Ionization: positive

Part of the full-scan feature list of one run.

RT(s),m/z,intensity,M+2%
1054,413.271,4.1e1,-
1054,666.688,4.0e1,-
1054,498.903,3.0e1,-
1054,600.541,2.6e1,-
1054,716.694,2.0e1,-
1054,561.512,1.9e1,-
1054,527.532,1.8e1,-
1055,548.518,3.4e1,-
1055,647.627,3.4e1,-
1055,498.503,2.2e1,-
1055,569.594,2.1e1,-
1055,701.680,1.6e1,-
1055,652.677,3.6e1,-
1055,427.302,2.2e1,-
1055,482.461,1.5e1,-
1056,102.128,4.2e1,-
1056,688.666,3.5e1,-
1056,215.128,3.2e1,-
1056,442.301,2.1e1,-
1056,186.151,2.9e1,-
1056,443.323,2.0e1,-
1056,746.751,1.3e1,-
1056,754.732,9.1e0,-
1057,112.087,2.1e1,-
1057,547.497,1.9e1,-
1057,834.719,1.3e1,-
1057,326.880,3.2e1,-
1057,672.638,2.9e1,-
1057,508.484,2.3e1,-
1058,602.566,3.1e1,-
1058,977.782,2.6e1,-
1058,539.541,2.4e1,-
1058,703.693,1.3e1,-
1058,663.663,2.8e1,-
1058,1285.787,2.4e1,-
1058,431.920,2.3e1,-
1058,598.826,2.1e1,-
1058,691.699,2.1e1,-
1058,712.891,1.7e1,-
1058,907.828,1.6e1,-
1058,524.825,1.4e1,-
1058,708.753,1.3e1,-
1059,1142.730,4.1e1,-
1059,705.827,2.9e1,-
1059,841.801,2.8e1,-
1059,702.676,2.1e1,-
1059,916.843,1.8e1,-
1059,1149.794,3.6e1,-
1059,647.640,3.1e1,-
1059,703.857,2.8e1,-
1059,462.847,1.9e1,-
1059,1304.675,1.6e1,-
1060,1013.830,5.1e1,-
1060,1246.761,3.9e1,-
1060,674.651,3.4e1,-
1060,1081.796,3.4e1,-
1060,1210.709,3.3e1,-
1060,530.835,3.2e1,-
1060,579.568,3.1e1,-
1060,227.960,1.8e1,-
1060,1618.672,1.4e1,-
1060,1091.726,1.4e1,-
1060,1221.758,4.3e1,-
1060,624.642,4.2e1,-
1060,1074.760,4.2e1,-
1060,535.501,1.7e1,-
1060,378.901,1.6e1,-
1061,938.760,4.9e1,-
1061,554.566,4.5e1,-
1061,1278.706,3.6e1,-
1061,633.606,3.3e1,-
1061,1314.764,3.1e1,-
1061,574.524,2.9e1,-
1061,672.652,2.6e1,-
1061,619.597,2.6e1,-
1061,628.580,2.6e1,-
1061,1586.699,2.1e1,-
1061,686.652,2.0e1,-
1061,569.574,2.0e1,-
1061,1058.754,1.8e1,-
1061,1074.748,4.6e1,-
1061,652.662,3.2e1,-
1061,510.506,2.8e1,-
1061,1414.675,2.4e1,-
1061,1378.658,1.8e1,-
1062,666.825,3.4e1,-
1062,1194.744,1.9e1,-
1062,1280.737,1.7e1,-
1062,1178.773,5.1e1,-
1062,650.653,4.8e1,-
1062,524.518,3.7e1,-
1062,1217.779,3.5e1,-
1062,588.543,3.4e1,-
1062,621.609,3.2e1,-
1062,771.846,2.9e1,-
1062,679.693,2.1e1,-
1062,582.871,1.7e1,-
1062,1075.770,1.6e1,-
1063,1013.812,3.9e1,-
1063,1450.695,2.3e1,-
1063,561.511,2.3e1,-
1063,714.694,2.3e1,-
1063,673.634,2.1e1,-
1063,1518.695,1.8e1,-
1063,421.337,1.2e1,-
1063,945.843,4.8e1,-
1063,660.646,4.2e1,-
1063,602.558,3.5e1,-
1063,1142.746,3.1e1,-
1063,597.618,2.8e1,-
1063,704.689,2.4e1,-
1063,629.573,2.3e1,-
1063,512.512,2.3e1,-
1063,1482.670,2.0e1,-
1063,1347.682,2.0e1,-
1063,675.663,1.9e1,-
1063,1016.798,1.6e1,-
1063,1211.728,1.5e1,-
1063,687.650,1.4e1,-
1064,676.672,4.3e1,-
1064,1181.759,2.8e1,-
1064,551.537,2.4e1,-
1064,617.571,2.3e1,-
1064,839.839,2.0e1,-
1064,523.504,1.9e1,-
1064,478.443,1.9e1,-
1064,1076.767,1.8e1,-
1064,570.595,1.6e1,-
1064,678.693,3.5e1,-
1064,593.586,3.3e1,-
1064,548.506,3.2e1,-
1064,563.530,2.4e1,-
1064,326.879,2.1e1,-
1064,455.307,1.4e1,-
1065,623.635,4.3e1,-
1065,579.554,3.8e1,-
1065,551.528,2.7e1,-
1065,603.570,2.0e1,-
1065,573.511,1.9e1,-
1065,1221.767,3.7e1,-
1065,605.582,3.6e1,-
1065,841.805,2.9e1,-
1065,598.628,2.5e1,-
1065,537.518,2.1e1,-
1065,1317.765,1.9e1,-
1065,227.957,1.9e1,-
1065,735.793,1.7e1,-
1065,545.476,1.7e1,-
1065,726.684,1.6e1,-
1065,660.812,1.4e1,-
1066,538.536,5.0e1,-
1066,662.658,4.9e1,-
1066,660.634,4.4e1,-
1066,628.577,3.0e1,-
1066,567.563,2.6e1,-
1066,555.562,2.1e1,-
1066,848.860,2.0e1,-
1066,498.499,1.9e1,-
1066,696.660,1.8e1,-
1066,562.528,4.6e1,-
1066,674.659,3.9e1,-
1066,586.528,3.2e1,-
1066,577.543,3.1e1,-
1066,619.606,3.0e1,-
1066,522.505,3.0e1,-
1066,602.571,3.0e1,-
1066,496.480,2.4e1,-
1066,665.677,2.2e1,-
1066,786.823,2.1e1,-
1066,732.740,2.0e1,-
1066,527.540,1.8e1,-
1066,1686.614,1.2e1,-
1067,540.541,4.6e1,-
1067,644.616,4.1e1,-
1067,536.522,3.8e1,-
1067,902.718,1.9e1,-
1068,638.655,3.8e1,-
1068,581.578,3.0e1,-
1068,704.706,2.4e1,-
1068,542.567,2.0e1,-
1069,663.658,3.9e1,-
1069,404.804,4.9e1,-
1069,408.798,4.4e1,-
1069,313.903,4.4e1,-
1069,101.508,2.9e1,-
1070,183.970,4.8e1,-
1070,178.993,4.3e1,-
1070,520.713,3.3e1,-
1070,436.721,1.9e1,-
1071,475.717,3.3e1,-
1071,158.007,3.0e1,-
1071,195.994,2.7e1,-
1071,325.826,2.1e1,-
1072,156.970,4.4e1,-
1072,446.718,3.2e1,-
1072,487.738,2.4e1,-
1072,139.468,2.2e1,-
1073,283.913,3.3e1,-
1073,546.640,2.9e1,-
1073,396.737,5.0e1,-
1073,397.738,4.3e1,-
1073,446.712,3.5e1,-
1073,429.740,3.2e1,-
1073,174.959,3.0e1,-
1073,430.731,1.8e1,-
1073,544.664,1.7e1,-
1073,448.707,1.7e1,-
1073,695.570,1.3e1,-
1074,354.835,4.9e1,-
1074,174.955,3.7e1,-
1074,214.890,2.5e1,-
1074,225.904,2.5e1,-
1074,394.748,2.0e1,-
1074,252.921,1.2e1,-
1074,370.839,4.4e1,-
1074,513.683,2.1e1,-
1074,475.731,2.1e1,-
1074,176.971,1.7e1,-
1075,358.818,4.6e1,-
1075,259.887,4.1e1,-
1075,133.929,1.9e1,-
1075,137.989,3.3e1,-
1075,195.998,1.1e1,-
1076,117.936,2.5e1,-
1076,158.003,2.3e1,-
1076,176.975,1.0e1,-
1076,408.789,4.7e1,-
1076,145.929,3.6e1,-
1076,143.960,3.2e1,-
1076,260.879,2.3e1,-
1076,494.810,2.3e1,-
1076,422.781,2.0e1,-
1076,180.987,1.5e1,-
1076,130.007,1.1e1,-
1076,100.014,9.1e0,-
1077,246.864,3.9e1,-
1077,110.521,3.3e1,-
1077,153.985,2.2e1,-
1077,127.966,1.8e1,-
1077,229.867,1.0e1,-
1077,109.021,1.9e1,-
1078,184.983,3.0e1,-
1078,206.434,1.6e1,-
1078,225.900,1.6e1,-
1078,111.518,1.4e1,-
1078,654.637,1.3e1,-
1078,146.978,2.4e1,-
1078,127.458,1.5e1,-
1079,210.926,4.8e1,-
1079,305.859,3.8e1,-
1079,249.390,2.4e1,-
1079,578.666,1.7e1,-
1079,148.473,1.5e1,-
1079,178.994,1.2e1,-
1079,387.824,2.0e1,-
1079,295.871,1.4e1,-
1079,134.476,1.4e1,-
1079,457.761,1.3e1,-
1079,568.676,1.1e1,-
1080,133.972,3.0e1,-
1080,185.921,2.3e1,-
1080,338.842,4.9e1,-
1080,201.004,1.9e1,-
1080,490.734,1.8e1,-
1080,136.462,1.6e1,-
1081,386.830,3.9e1,-
1081,350.866,2.9e1,-
1081,223.910,2.8e1,-
1081,125.470,2.4e1,-
1081,539.695,2.0e1,-
1081,213.892,1.9e1,-
1081,187.958,1.8e1,-
1081,185.963,4.4e1,-
1081,672.620,1.0e1,-
1081,379.885,9.1e0,-
1082,191.931,1.2e1,-
1082,158.007,1.0e1,-
1082,455.777,3.3e1,-
1082,115.969,3.2e1,-
1082,408.789,2.6e1,-
1082,131.972,2.2e1,-
1082,155.995,2.2e1,-
1082,140.997,1.4e1,-
1082,138.995,1.0e1,-
1083,310.850,4.6e1,-
1083,309.843,3.3e1,-
1083,275.892,3.3e1,-
1083,332.880,1.4e1,-
1083,173.952,1.3e1,-
1083,405.797,1.3e1,-
1083,486.763,1.2e1,-
1083,384.824,9.1e0,-
1084,338.845,4.8e1,-
1084,410.773,2.5e1,-
1084,416.746,1.7e1,-
1084,457.772,1.7e1,-
1084,304.882,1.7e1,-
1084,132.971,1.0e1,-
1084,224.409,1.0e1,-
1084,223.913,3.1e1,-
1084,126.961,1.7e1,-
1084,270.884,1.3e1,-
1084,475.763,1.0e1,-
1085,159.972,4.9e1,-
1085,112.960,3.7e1,-
1085,261.897,1.8e1,-
1085,129.954,1.1e1,-
1085,186.424,9.1e0,-
1086,156.967,2.6e1,-
1086,117.938,2.3e1,-
1086,134.481,1.2e1,-
1087,305.873,3.7e1,-
1087,165.449,3.7e1,-
1087,490.728,1.1e1,-
1087,141.000,1.1e1,-
1087,459.741,9.2e0,-
1088,112.015,2.1e1,-
1088,203.401,1.1e1,-
1088,166.452,1.1e1,-
1088,412.751,1.6e1,-
1088,291.855,1.6e1,-
1088,195.923,1.6e1,-
1089,115.965,4.4e1,-
1089,153.947,1.9e1,-
1089,117.960,1.6e1,-
1089,562.658,1.1e1,-
1089,411.778,9.1e0,-
1090,340.848,1.0e1,-
1090,369.746,1.1e1,-
1090,480.713,9.8e0,-
1091,115.968,4.2e1,-
1091,259.890,3.2e1,-
1091,185.966,1.5e1,-
1091,217.862,1.1e1,-
1091,301.843,1.1e1,-
1091,334.871,3.9e1,-
1091,339.837,1.5e1,-
1091,134.476,1.0e1,-
1092,262.854,1.6e1,-
1092,183.989,9.1e0,-
1092,338.849,4.2e1,-
1092,145.932,3.8e1,-
1092,186.423,9.1e0,-
1093,408.782,3.8e1,-
1093,100.508,1.7e1,-
1093,285.896,1.0e1,-
1094,303.886,2.2e1,-
1094,156.969,1.6e1,-
1094,385.823,1.5e1,-
1094,256.890,2.0e1,-
1094,236.947,1.7e1,-
1094,261.869,1.1e1,-
1095,263.864,3.3e1,-
1095,247.863,1.8e1,-
1095,415.753,1.7e1,-
1095,117.936,2.5e1,-
1095,300.901,1.3e1,-
1096,338.843,4.1e1,-
1096,108.964,1.0e1,-
1097,318.793,1.6e1,-
1097,415.760,1.4e1,-
1097,112.021,1.1e1,-
1097,420.798,1.0e1,-
1098,137.970,1.3e1,-
1098,126.973,1.3e1,-
1098,311.854,1.4e1,-
1099,398.757,1.0e1,-
1099,363.795,2.5e1,-
1099,295.841,1.1e1,-
1100,125.970,1.0e1,-
1101,408.784,2.7e1,-
1101,183.965,1.1e1,-
1102,262.863,1.6e1,-
1102,156.969,1.1e1,-
1102,241.883,2.2e1,-
1102,303.889,1.7e1,-
1102,242.888,9.1e0,-
1104,107.953,2.0e1,-
1104,140.958,2.0e1,-
1104,291.856,1.4e1,-
1105,310.848,2.6e1,-
1105,363.789,1.3e1,-
1106,410.773,1.2e1,-
1107,241.887,1.8e1,-
1108,146.940,2.2e1,-
1109,246.862,4.5e1,-
1109,263.869,2.9e1,-
1109,100.933,2.1e1,-
1109,287.889,1.9e1,-
1109,145.932,3.8e1,-
1110,140.963,1.2e1,-
1110,414.748,2.2e1,-
1111,195.922,1.1e1,-
1111,276.900,1.1e1,-
1112,135.946,2.8e1,-
1112,115.967,1.5e1,-
1112,241.885,1.8e1,-
1113,142.966,4.6e1,-
1113,163.943,2.2e1,-
1113,112.958,1.7e1,-
